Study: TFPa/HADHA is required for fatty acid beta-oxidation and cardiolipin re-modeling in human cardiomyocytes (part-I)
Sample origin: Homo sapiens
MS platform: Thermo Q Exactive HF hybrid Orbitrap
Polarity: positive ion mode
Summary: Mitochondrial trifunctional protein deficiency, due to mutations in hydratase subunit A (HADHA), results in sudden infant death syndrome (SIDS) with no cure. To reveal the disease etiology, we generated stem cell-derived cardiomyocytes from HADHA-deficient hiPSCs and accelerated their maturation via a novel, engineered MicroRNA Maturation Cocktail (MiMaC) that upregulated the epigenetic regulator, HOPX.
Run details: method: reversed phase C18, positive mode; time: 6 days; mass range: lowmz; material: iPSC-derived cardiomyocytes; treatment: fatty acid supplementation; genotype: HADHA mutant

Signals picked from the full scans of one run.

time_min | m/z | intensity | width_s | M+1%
11.54 | 279.1771 | 4.1e5 | 4 | -
11.54 | 130.1648 | 3.4e5 | 9 | -
11.54 | 214.1469 | 1.8e5 | 5 | -
11.54 | 217.9688 | 1.8e5 | 7 | -
11.54 | 888.8376 | 3.8e5 | 6 | -
11.54 | 198.1769 | 2.2e5 | 3 | -
11.54 | 1015.8657 | 2.1e5 | 4 | 80
11.54 | 836.8060 | 2.0e5 | 3 | -
11.54 | 213.2310 | 1.9e5 | 3 | -
11.54 | 214.9528 | 1.8e5 | 5 | -
11.55 | 132.1382 | 9.5e5 | 22 | -
11.55 | 862.8219 | 5.9e5 | 4 | 64
11.56 | 350.2539 | 2.4e5 | 8 | -
11.57 | 188.0546 | 6.2e5 | 24 | -
11.57 | 123.1169 | 1.8e5 | 3 | -
11.58 | 149.1325 | 2.1e6 | 5 | -
11.58 | 189.1637 | 1.9e6 | 5 | -
11.58 | 1010.9110 | 1.3e6 | 7 | 80
11.58 | 371.3132 | 1.2e6 | 2 | -
11.58 | 244.2141 | 1.2e6 | 5 | -
11.58 | 301.2887 | 9.2e5 | 5 | -
11.58 | 167.0338 | 7.8e5 | 27 | -
11.58 | 201.1637 | 7.2e5 | 4 | -
11.58 | 131.0854 | 6.8e5 | 3 | -
11.58 | 780.7818 | 6.7e5 | 4 | 62
11.58 | 447.3467 | 6.3e5 | 6 | -
11.58 | 179.1794 | 5.9e5 | 5 | -
11.58 | 121.1011 | 4.4e5 | 4 | -
11.58 | 148.1202 | 4.3e5 | 6 | -
11.59 | 236.1675 | 6.9e5 | 8 | -
11.59 | 751.7075 | 6.7e5 | 5 | -
11.59 | 245.2263 | 6.4e5 | 5 | -
11.59 | 749.1286 | 2.2e5 | 4 | -
11.59 | 125.7376 | 1.8e5 | 3 | -
11.59 | 287.2732 | 1.7e6 | 5 | -
11.59 | 259.2419 | 1.7e6 | 5 | -
11.59 | 229.1950 | 1.7e6 | 5 | -
11.59 | 181.1758 | 1.6e6 | 5 | 14
11.59 | 181.4214 | 1.4e6 | 5 | -
11.59 | 215.1794 | 1.3e6 | 5 | -
